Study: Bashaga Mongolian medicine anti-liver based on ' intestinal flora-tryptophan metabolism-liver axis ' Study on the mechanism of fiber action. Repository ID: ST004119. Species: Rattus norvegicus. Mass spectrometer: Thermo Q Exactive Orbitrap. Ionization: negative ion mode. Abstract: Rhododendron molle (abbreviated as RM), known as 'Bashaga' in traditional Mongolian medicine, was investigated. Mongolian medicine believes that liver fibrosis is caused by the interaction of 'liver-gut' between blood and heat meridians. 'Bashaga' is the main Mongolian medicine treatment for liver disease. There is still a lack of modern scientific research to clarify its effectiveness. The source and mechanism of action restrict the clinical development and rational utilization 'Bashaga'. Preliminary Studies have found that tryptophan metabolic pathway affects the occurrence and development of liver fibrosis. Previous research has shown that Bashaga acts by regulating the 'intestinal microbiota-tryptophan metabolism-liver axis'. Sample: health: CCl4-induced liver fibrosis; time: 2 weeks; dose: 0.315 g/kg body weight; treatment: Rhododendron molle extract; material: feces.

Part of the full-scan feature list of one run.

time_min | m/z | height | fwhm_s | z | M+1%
5.06 | 611.3442 | 1.6e5 | 26 | 1 | 38
5.06 | 302.0668 | 1.5e5 | 15 | - | -
5.06 | 240.9016 | 1.4e5 | 41 | - | -
5.06 | 323.1529 | 1.4e5 | 13 | - | -
5.06 | 376.2965 | 1.4e5 | 9 | - | -
5.06 | 209.9483 | 1.4e5 | 44 | - | -
5.06 | 405.1922 | 1.3e5 | 9 | - | -
5.06 | 361.2383 | 1.1e5 | 9 | - | -
5.06 | 433.2955 | 1.1e5 | 24 | - | -
5.06 | 401.2329 | 1.1e5 | 9 | - | -
5.06 | 523.2727 | 8.4e4 | 20 | - | -
5.06 | 440.2111 | 8.0e4 | 9 | - | -
5.06 | 352.2209 | 7.1e4 | 35 | - | -
5.06 | 407.2440 | 6.1e4 | 17 | - | -
5.06 | 176.0343 | 4.4e4 | 42 | - | -
5.10 | 420.2291 | 4.3e5 | 7 | 1 | 27
5.10 | 343.0721 | 1.9e5 | 9 | - | -
5.10 | 251.1284 | 1.5e5 | 9 | - | -
5.10 | 472.2783 | 5.0e4 | 15 | - | -
5.13 | 307.1184 | 3.2e5 | 9 | - | -
5.13 | 431.2435 | 2.6e5 | 11 | 1 | 40
5.13 | 498.2495 | 1.3e5 | 15 | - | -
5.13 | 466.2334 | 1.3e5 | 11 | - | -
5.13 | 255.8219 | 9.7e4 | 61 | - | -
5.13 | 215.8797 | 8.3e4 | 52 | - | -
5.13 | 307.1912 | 7.5e4 | 9 | - | -
5.13 | 514.3384 | 5.3e4 | 17 | - | -
5.17 | 551.2681 | 4.9e5 | 13 | 1 | 33
5.17 | 124.8899 | 4.4e5 | 48 | - | -
5.17 | 385.2053 | 3.4e5 | 11 | - | -
5.17 | 485.3267 | 3.3e5 | 11 | 1 | 37
5.17 | 471.2418 | 1.9e5 | 31 | - | -
5.17 | 225.0551 | 1.9e5 | 11 | - | -
5.17 | 376.2157 | 1.5e5 | 13 | - | -
5.17 | 492.3415 | 1.2e5 | 48 | - | -
5.17 | 523.2335 | 1.2e5 | 7 | - | -
5.17 | 303.1087 | 9.4e4 | 20 | - | -
5.17 | 489.2471 | 8.5e4 | 11 | - | -
5.17 | 335.1864 | 7.0e4 | 15 | - | -
5.17 | 780.3292 | 5.9e4 | 11 | - | -
5.17 | 362.8752 | 5.7e4 | 31 | - | -
5.17 | 196.9056 | 4.4e4 | 13 | - | -
5.21 | 499.3065 | 4.2e5 | 13 | - | -
5.21 | 449.1849 | 3.2e5 | 11 | - | -
5.21 | 807.3219 | 2.7e5 | 9 | 1 | 55
5.21 | 313.2382 | 2.5e5 | 13 | - | -
5.21 | 327.1811 | 2.2e5 | 9 | - | -
5.21 | 543.3126 | 2.1e5 | 9 | - | -
5.21 | 431.1840 | 2.1e5 | 9 | - | -
5.21 | 377.2329 | 1.9e5 | 80 | - | -
5.21 | 443.2412 | 1.7e5 | 9 | - | -
5.21 | 484.2555 | 1.7e5 | 11 | 1 | 27
5.21 | 221.1176 | 1.5e5 | 9 | - | -
5.21 | 193.9098 | 9.8e4 | 28 | - | -
5.21 | 227.1283 | 9.0e4 | 7 | - | -
5.21 | 554.3226 | 7.4e4 | 20 | - | -
5.21 | 146.9222 | 6.2e4 | 39 | - | -
5.21 | 545.3129 | 5.9e4 | 37 | - | -
5.21 | 247.8918 | 5.4e4 | 22 | - | -
5.21 | 427.2471 | 5.1e4 | 9 | - | -
5.21 | 326.2052 | 4.9e4 | 13 | - | -
5.21 | 541.3369 | 4.8e4 | 28 | - | -
5.24 | 421.3069 | 5.5e5 | 7 | - | -
5.24 | 170.8830 | 4.5e5 | 46 | - | -
5.24 | 524.3050 | 3.1e5 | 11 | 1 | 45
5.24 | 579.2628 | 2.8e5 | 11 | - | -
5.24 | 541.3150 | 2.4e5 | 13 | - | -
5.24 | 222.8292 | 2.3e5 | 46 | - | -
5.24 | 212.8839 | 2.2e5 | 44 | - | -
5.24 | 201.8012 | 2.0e5 | 52 | - | -
5.24 | 188.8937 | 1.8e5 | 39 | - | -
5.24 | 457.2821 | 1.7e5 | 11 | - | -
5.24 | 103.9188 | 1.6e5 | 48 | - | -
5.24 | 239.9031 | 1.6e5 | 39 | - | -
5.24 | 241.1441 | 1.5e5 | 20 | - | -
5.24 | 225.9259 | 1.5e5 | 57 | - | -
5.24 | 542.3160 | 1.5e5 | 11 | - | -
5.24 | 149.9119 | 1.2e5 | 44 | - | -
5.24 | 193.8147 | 1.0e5 | 41 | - | -
5.24 | 208.9356 | 9.3e4 | 72 | - | -
5.24 | 120.8975 | 8.4e4 | 55 | - | -
5.24 | 213.8824 | 7.7e4 | 44 | - | -
5.24 | 570.3163 | 7.5e4 | 17 | - | -
5.24 | 178.8329 | 7.4e4 | 37 | - | -
5.24 | 188.8605 | 7.0e4 | 67 | - | -
5.24 | 112.9978 | 5.1e4 | 22 | - | -
5.24 | 307.8558 | 4.7e4 | 22 | - | -
5.28 | 435.2752 | 5.7e5 | 11 | 1 | 28
5.28 | 591.3182 | 5.5e5 | 11 | 1 | 37
5.28 | 186.8967 | 5.4e5 | 46 | - | -
5.28 | 190.9275 | 3.7e5 | 63 | - | -
5.28 | 213.9159 | 2.5e5 | 26 | - | -
5.28 | 483.2059 | 1.1e5 | 9 | - | -
5.28 | 455.2413 | 9.6e4 | 9 | - | -
5.28 | 177.0911 | 9.5e4 | 7 | - | -
5.28 | 619.2560 | 7.2e4 | 20 | - | -
5.28 | 559.2568 | 7.0e4 | 11 | - | -
5.28 | 177.0329 | 5.9e4 | 9 | - | -
5.28 | 565.3377 | 5.2e4 | 17 | - | -
5.28 | 248.9214 | 3.4e4 | 9 | - | -
5.31 | 533.3119 | 3.9e5 | 11 | 1 | 34
5.31 | 656.3290 | 1.5e5 | 7 | - | -
5.31 | 840.3069 | 1.3e5 | 7 | - | -
5.31 | 483.3324 | 1.1e5 | 26 | - | -
5.31 | 651.4108 | 1.0e5 | 11 | - | -
5.31 | 181.0708 | 7.4e4 | 57 | - | -
5.31 | 538.3017 | 6.3e4 | 20 | - | -
5.31 | 309.2070 | 5.6e4 | 11 | - | -
5.35 | 498.2888 | 5.3e5 | 15 | - | -
5.35 | 251.0921 | 3.5e5 | 9 | - | -
5.35 | 431.2913 | 3.5e5 | 9 | - | -
5.35 | 243.1597 | 2.8e5 | 7 | - | -
5.35 | 555.3311 | 2.7e5 | 9 | - | -
5.35 | 572.3197 | 2.2e5 | 11 | - | -
5.35 | 179.1068 | 2.1e5 | 7 | - | -
5.35 | 357.1740 | 2.1e5 | 15 | - | -
5.35 | 285.1260 | 1.8e5 | 11 | - | -
5.35 | 583.2545 | 1.7e5 | 11 | - | -
5.35 | 255.1598 | 1.5e5 | 11 | - | -
5.35 | 185.8647 | 1.5e5 | 54 | - | -
5.35 | 586.2989 | 1.4e5 | 13 | - | -
5.35 | 387.0447 | 1.2e5 | 9 | - | -
5.35 | 455.2797 | 9.8e4 | 17 | - | -
5.35 | 521.2580 | 9.4e4 | 13 | - | -
5.35 | 161.8746 | 9.4e4 | 35 | - | -
5.35 | 325.1654 | 8.8e4 | 20 | - | -
5.35 | 635.3071 | 5.1e4 | 11 | - | -
5.39 | 317.0663 | 1.5e5 | 9 | - | -
5.39 | 589.3027 | 1.3e5 | 15 | - | -
5.39 | 383.2226 | 1.2e5 | 11 | - | -
5.39 | 303.1633 | 7.2e4 | 11 | - | -
5.42 | 490.3528 | 2.2e5 | 15 | - | -
5.42 | 402.3120 | 1.1e5 | 13 | - | -
5.42 | 520.2911 | 9.8e4 | 13 | - | -
5.42 | 566.2868 | 7.2e4 | 22 | - | -
5.42 | 503.2652 | 5.1e4 | 22 | - | -
5.46 | 399.1840 | 3.3e5 | 13 | 1 | 22
5.46 | 515.2260 | 2.2e5 | 9 | - | -
5.46 | 191.9453 | 2.0e5 | 65 | - | -
5.46 | 526.3020 | 1.0e5 | 17 | - | -
5.46 | 508.2909 | 7.2e4 | 13 | - | -
5.46 | 507.2782 | 6.1e4 | 9 | - | -
5.46 | 553.1304 | 5.5e4 | 13 | - | -
5.46 | 586.3219 | 5.3e4 | 17 | - | -
5.46 | 328.0519 | 4.7e4 | 17 | - | -
5.46 | 171.0652 | 4.3e4 | 20 | - | -
5.46 | 345.2281 | 3.8e4 | 9 | - | -
5.50 | 351.1844 | 4.8e5 | 11 | - | -
5.50 | 174.9550 | 4.7e5 | 83 | - | -
5.50 | 449.2908 | 3.8e5 | 13 | 1 | 34
5.50 | 349.2018 | 3.5e5 | 11 | 1 | 21
5.50 | 446.2989 | 2.4e5 | 26 | - | -
5.50 | 503.2315 | 2.4e5 | 9 | - | -
5.50 | 802.4670 | 1.7e5 | 9 | - | -
5.50 | 401.1997 | 1.6e5 | 21 | - | -
5.50 | 433.2956 | 1.4e5 | 11 | - | -
5.50 | 383.2074 | 1.3e5 | 13 | - | -
5.50 | 468.2599 | 1.3e5 | 9 | - | -
5.50 | 453.2312 | 1.1e5 | 11 | - | -
5.50 | 424.2095 | 9.1e4 | 13 | - | -
5.50 | 492.2578 | 8.2e4 | 15 | - | -
5.50 | 582.2134 | 6.8e4 | 9 | - | -
5.50 | 549.2520 | 5.9e4 | 9 | - | -
5.50 | 126.8796 | 5.9e4 | 11 | - | -
5.50 | 525.3799 | 5.5e4 | 9 | - | -
5.50 | 119.9456 | 5.4e4 | 22 | - | -
5.50 | 413.1630 | 5.2e4 | 13 | - | -
5.50 | 375.2174 | 4.5e4 | 9 | - | -
5.53 | 510.3584 | 4.9e5 | 19 | - | -
5.53 | 438.2394 | 2.5e5 | 11 | - | -
5.53 | 573.3528 | 1.9e5 | 7 | - | -
5.53 | 554.1231 | 1.8e5 | 32 | 1 | 40
5.53 | 477.3583 | 1.7e5 | 11 | - | -
5.53 | 499.2890 | 1.6e5 | 17 | - | -
5.53 | 409.2052 | 1.3e5 | 19 | - | -
5.53 | 171.0189 | 1.1e5 | 180 | - | -
5.53 | 548.2843 | 8.9e4 | 13 | - | -
5.53 | 512.3235 | 7.1e4 | 9 | - | -
5.53 | 397.2215 | 5.4e4 | 13 | - | -
5.53 | 479.2632 | 5.3e4 | 13 | - | -
5.61 | 423.2056 | 5.8e5 | 17 | - | -
5.61 | 495.3323 | 4.9e5 | 30 | 1 | 32
5.61 | 325.2017 | 4.7e5 | 11 | - | -
5.61 | 419.2432 | 3.5e5 | 11 | - | -
5.61 | 469.2949 | 3.3e5 | 11 | 1 | 25
5.61 | 112.9842 | 2.7e5 | 45 | - | -
5.61 | 557.3149 | 2.5e5 | 13 | - | -
5.61 | 401.0876 | 2.4e5 | 11 | - | -
5.61 | 797.5557 | 2.3e5 | 13 | - | -
5.61 | 539.2680 | 2.1e5 | 15 | - | -
5.61 | 552.1264 | 2.1e5 | 24 | - | -
5.61 | 655.4416 | 2.0e5 | 21 | - | -
5.61 | 377.2694 | 1.9e5 | 13 | - | -
5.61 | 525.2881 | 1.8e5 | 21 | - | -
5.61 | 423.2752 | 1.8e5 | 19 | - | -
5.61 | 405.1947 | 1.7e5 | 17 | - | -
5.61 | 523.3636 | 1.6e5 | 24 | - | -
5.61 | 698.3868 | 1.6e5 | 17 | - | -
5.61 | 415.1790 | 1.6e5 | 19 | - | -
5.61 | 527.3034 | 1.5e5 | 24 | - | -
5.61 | 525.2516 | 1.4e5 | 17 | - | -
5.61 | 525.3427 | 1.4e5 | 15 | - | -
5.61 | 535.3634 | 1.3e5 | 19 | - | -
5.61 | 537.3066 | 1.2e5 | 13 | - | -
5.64 | 493.3531 | 5.6e5 | 11 | 1 | 43
5.64 | 553.3198 | 5.3e5 | 8 | 1 | 24
5.64 | 410.2309 | 5.2e5 | 17 | 1 | 20
5.64 | 160.0240 | 5.1e5 | 11 | - | -
5.64 | 521.2417 | 5.0e5 | 11 | 1 | 24
5.64 | 553.2835 | 4.8e5 | 11 | - | -
5.64 | 567.2979 | 4.8e5 | 11 | - | -
5.64 | 551.2677 | 4.5e5 | 11 | - | -
5.64 | 617.3799 | 4.3e5 | 8 | - | -
5.64 | 513.2875 | 4.0e5 | 11 | - | -
5.64 | 555.2989 | 4.0e5 | 11 | - | -
5.64 | 527.2662 | 3.9e5 | 15 | - | -
5.64 | 511.2729 | 3.9e5 | 11 | - | -
5.64 | 551.3033 | 3.8e5 | 11 | 1 | 29
5.64 | 479.3378 | 3.6e5 | 50 | 1 | 51
5.64 | 481.2934 | 3.5e5 | 13 | - | -
5.64 | 325.1839 | 3.4e5 | 13 | - | -
5.64 | 529.2829 | 3.2e5 | 11 | - | -
5.64 | 865.6174 | 3.2e5 | 17 | 1 | 52
5.64 | 521.3116 | 3.1e5 | 11 | - | -
5.64 | 951.4882 | 3.1e5 | 11 | - | -
5.64 | 719.4122 | 3.0e5 | 11 | - | -
5.64 | 569.3137 | 3.0e5 | 19 | - | -
5.64 | 565.2833 | 2.7e5 | 24 | - | -
5.64 | 231.9310 | 2.7e5 | 8 | - | -
5.64 | 443.2793 | 2.5e5 | 8 | - | -
5.64 | 483.2745 | 2.5e5 | 11 | - | -
5.64 | 439.2701 | 2.5e5 | 11 | - | -
5.64 | 511.3619 | 2.2e5 | 17 | - | -
5.64 | 465.2855 | 2.2e5 | 17 | - | -
5.64 | 585.3092 | 2.2e5 | 13 | - | -
5.64 | 531.2959 | 2.1e5 | 11 | - | -
5.64 | 439.1797 | 1.9e5 | 13 | - | -
5.64 | 587.3250 | 1.6e5 | 21 | - | -
5.64 | 505.2644 | 1.3e5 | 13 | - | -
5.64 | 109.3228 | 1.3e5 | 11 | - | -
5.64 | 509.2916 | 1.2e5 | 24 | - | -
5.64 | 507.3686 | 1.1e5 | 30 | - | -
5.64 | 525.3066 | 1.1e5 | 17 | - | -
5.64 | 529.3375 | 1.1e5 | 6 | - | -
5.64 | 457.2810 | 1.1e5 | 17 | - | -
5.64 | 497.3107 | 1.1e5 | 19 | - | -
5.64 | 570.3646 | 8.5e4 | 32 | - | -
5.68 | 423.1845 | 4.6e5 | 11 | - | -
5.68 | 427.2613 | 4.6e5 | 8 | - | -
5.68 | 461.3263 | 4.3e5 | 11 | - | -
5.68 | 498.3184 | 4.2e5 | 11 | 1 | 26
5.68 | 491.2102 | 4.2e5 | 11 | - | -
5.68 | 475.2473 | 4.0e5 | 13 | - | -
5.68 | 541.2831 | 3.8e5 | 11 | - | -
5.68 | 517.3162 | 3.7e5 | 13 | - | -
5.68 | 511.3267 | 3.5e5 | 11 | - | -
5.68 | 539.3583 | 3.5e5 | 11 | - | -
5.68 | 867.5293 | 3.4e5 | 11 | 1 | 76
5.68 | 580.1972 | 3.3e5 | 26 | 1 | 37
5.68 | 578.2186 | 3.0e5 | 13 | 1 | 47
5.68 | 392.2291 | 2.9e5 | 13 | - | -
5.68 | 375.1841 | 2.8e5 | 13 | - | -
5.68 | 397.1688 | 2.7e5 | 11 | - | -
5.68 | 841.6177 | 2.6e5 | 11 | 1 | 30
5.68 | 391.2136 | 2.5e5 | 11 | - | -
5.68 | 260.0207 | 2.5e5 | 6 | - | -
5.68 | 509.3479 | 2.5e5 | 89 | - | -
5.68 | 557.3686 | 2.4e5 | 15 | - | -
5.68 | 481.3163 | 2.3e5 | 21 | - | -
5.68 | 103.3322 | 1.9e5 | 8 | - | -
5.68 | 555.3530 | 1.8e5 | 21 | - | -
5.68 | 571.3297 | 1.4e5 | 17 | - | -
5.68 | 493.2634 | 1.2e5 | 15 | - | -
5.68 | 925.5045 | 1.0e5 | 15 | - | -
5.68 | 541.2114 | 8.0e4 | 28 | - | -
5.68 | 589.2312 | 7.0e4 | 13 | - | -
5.68 | 461.2552 | 6.8e4 | 13 | - | -
5.71 | 527.1865 | 5.7e5 | 13 | - | -
5.71 | 393.1947 | 4.9e5 | 13 | - | -
5.71 | 505.3534 | 4.7e5 | 13 | 1 | 41
5.71 | 135.9697 | 4.5e5 | 28 | - | -
5.71 | 476.2623 | 4.3e5 | 13 | - | -
5.71 | 535.2196 | 2.6e5 | 13 | 1 | 29
5.71 | 900.4912 | 2.5e5 | 13 | - | -
5.71 | 535.2728 | 2.4e5 | 13 | - | -
5.71 | 529.1837 | 2.4e5 | 11 | - | -
5.71 | 863.6014 | 2.2e5 | 26 | 1 | 86
5.71 | 547.2935 | 2.2e5 | 11 | - | -
5.71 | 409.1716 | 2.0e5 | 11 | - | -
5.71 | 501.3434 | 2.0e5 | 6 | - | -
5.71 | 504.3405 | 1.9e5 | 15 | - | -
5.71 | 543.2977 | 1.6e5 | 15 | - | -
5.71 | 585.4001 | 1.5e5 | 21 | - | -
5.71 | 429.2588 | 1.5e5 | 15 | - | -
5.71 | 379.2486 | 1.5e5 | 32 | - | -
5.71 | 544.2497 | 1.4e5 | 19 | - | -
5.71 | 419.2803 | 1.4e5 | 13 | - | -
5.71 | 129.9745 | 1.3e5 | 24 | - | -
5.71 | 495.3098 | 1.3e5 | 19 | - | -
5.71 | 601.3037 | 1.2e5 | 15 | - | -
5.71 | 409.2593 | 5.9e4 | 34 | - | -
5.75 | 448.3054 | 5.7e5 | 6 | - | -
5.75 | 313.2381 | 3.3e5 | 15 | - | -
5.75 | 469.3286 | 3.2e5 | 9 | - | -
5.75 | 656.3292 | 2.5e5 | 9 | - | -
5.75 | 544.1766 | 2.0e5 | 11 | - | -
5.75 | 605.2026 | 1.8e5 | 26 | - | -
5.75 | 146.9599 | 1.3e5 | 89 | - | -
5.78 | 659.3175 | 5.8e5 | 15 | - | -
5.78 | 633.3015 | 1.5e5 | 9 | - | -
5.78 | 572.3423 | 1.2e5 | 17 | - | -
5.78 | 494.3197 | 1.1e5 | 21 | - | -
5.78 | 381.2286 | 8.6e4 | 11 | - | -
5.78 | 355.2487 | 8.2e4 | 26 | - | -
5.78 | 553.1288 | 3.7e4 | 9 | - | -
5.82 | 695.2738 | 3.7e5 | 9 | - | -
5.82 | 622.2659 | 3.5e5 | 11 | - | -
5.82 | 591.3180 | 2.9e5 | 13 | 1 | 33
5.82 | 649.2684 | 2.7e5 | 9 | - | -
5.82 | 712.2640 | 2.7e5 | 9 | - | -
5.82 | 403.2484 | 2.1e5 | 11 | - | -
5.82 | 185.8646 | 2.0e5 | 47 | - | -
5.82 | 459.1790 | 1.8e5 | 9 | - | -
5.82 | 702.3079 | 1.8e5 | 9 | - | -
5.82 | 523.2724 | 1.7e5 | 32 | - | -
5.82 | 516.3055 | 1.1e5 | 15 | - | -
5.82 | 451.3063 | 1.1e5 | 19 | - | -
5.82 | 525.3793 | 1.1e5 | 9 | - | -
5.82 | 521.2584 | 1.0e5 | 17 | - | -
5.82 | 216.0124 | 9.7e4 | 165 | - | -
5.82 | 136.8618 | 9.5e4 | 52 | - | -
5.82 | 657.4566 | 8.5e4 | 22 | - | -
5.82 | 528.3175 | 8.5e4 | 11 | - | -
5.82 | 522.3504 | 7.4e4 | 9 | - | -
5.82 | 176.0342 | 4.0e4 | 30 | - | -
5.85 | 491.2096 | 4.1e5 | 11 | - | -
5.85 | 164.8350 | 4.0e5 | 78 | - | -
5.85 | 488.3094 | 2.8e5 | 11 | - | -
5.85 | 454.3083 | 2.3e5 | 6 | - | -
5.85 | 534.1920 | 1.8e5 | 6 | - | -
5.85 | 139.8715 | 1.6e5 | 54 | - | -
5.85 | 558.3643 | 1.2e5 | 11 | - | -
5.85 | 161.8746 | 1.0e5 | 35 | - | -
5.85 | 605.2757 | 8.2e4 | 9 | - | -
5.85 | 158.8454 | 7.0e4 | 24 | - | -
5.85 | 524.3670 | 6.1e4 | 15 | - | -
5.89 | 407.2105 | 4.7e5 | 15 | 1 | 25
5.89 | 349.2147 | 3.8e5 | 6 | - | -
5.89 | 615.3526 | 3.4e5 | 15 | 1 | 45
5.89 | 309.2069 | 3.0e5 | 11 | - | -
5.89 | 549.2519 | 2.2e5 | 9 | - | -
5.89 | 680.3633 | 1.7e5 | 6 | - | -
5.89 | 162.0185 | 1.6e5 | 89 | - | -
5.89 | 511.3860 | 1.4e5 | 9 | - | -
5.89 | 487.1732 | 1.2e5 | 9 | - | -
5.89 | 349.2380 | 8.4e4 | 6 | - | -
5.89 | 328.0519 | 5.7e4 | 19 | - | -
5.89 | 389.1462 | 3.7e4 | 13 | - | -
5.92 | 408.2832 | 4.8e5 | 13 | 1 | 14
5.92 | 188.8937 | 2.4e5 | 80 | - | -
5.92 | 307.1911 | 2.3e5 | 9 | - | -
5.92 | 489.3584 | 2.2e5 | 15 | 1 | 35
5.92 | 510.3260 | 1.6e5 | 6 | - | -
5.92 | 215.8797 | 1.3e5 | 22 | - | -
5.92 | 242.8993 | 1.0e5 | 19 | - | -
5.92 | 419.2912 | 8.2e4 | 9 | - | -
5.92 | 441.2855 | 7.7e4 | 17 | - | -
5.92 | 478.3613 | 6.4e4 | 13 | - | -
5.92 | 881.4832 | 5.6e4 | 19 | - | -
5.92 | 507.2785 | 5.1e4 | 22 | - | -
5.92 | 469.2602 | 4.9e4 | 17 | - | -
5.92 | 524.3303 | 4.8e4 | 15 | - | -
5.92 | 653.4261 | 4.5e4 | 17 | - | -
5.92 | 320.8856 | 4.0e4 | 22 | - | -
5.96 | 221.1539 | 5.3e5 | 9 | - | -
5.96 | 474.2467 | 4.1e5 | 9 | - | -
5.96 | 365.2330 | 2.5e5 | 9 | - | -
5.96 | 435.3074 | 1.9e5 | 13 | - | -
5.96 | 356.1710 | 1.0e5 | 11 | - | -
5.96 | 335.2224 | 1.0e5 | 13 | - | -
5.96 | 102.8269 | 6.5e4 | 9 | - | -
5.96 | 451.2153 | 6.4e4 | 15 | - | -
5.96 | 554.1055 | 6.4e4 | 11 | - | -
5.96 | 102.8287 | 5.5e4 | 9 | - | -
6.00 | 463.3426 | 4.7e5 | 17 | 1 | 36
6.00 | 191.8541 | 3.2e5 | 52 | - | -
6.00 | 569.1793 | 2.9e5 | 13 | 1 | 33
6.00 | 513.3426 | 2.5e5 | 13 | 1 | 32
6.00 | 436.3060 | 2.4e5 | 7 | - | -
6.00 | 552.1887 | 2.1e5 | 13 | 1 | 28
6.00 | 279.1598 | 2.0e5 | 11 | - | -
6.00 | 554.3486 | 2.0e5 | 7 | - | -
6.00 | 519.2780 | 1.8e5 | 13 | - | -
6.00 | 542.1607 | 1.7e5 | 13 | 1 | 40
6.00 | 475.3430 | 1.7e5 | 24 | - | -
6.00 | 603.1868 | 1.5e5 | 15 | - | -
6.00 | 541.3166 | 1.4e5 | 15 | - | -
6.00 | 361.1630 | 1.4e5 | 9 | - | -
6.00 | 447.2277 | 1.3e5 | 9 | - | -
6.00 | 406.2676 | 1.2e5 | 13 | - | -
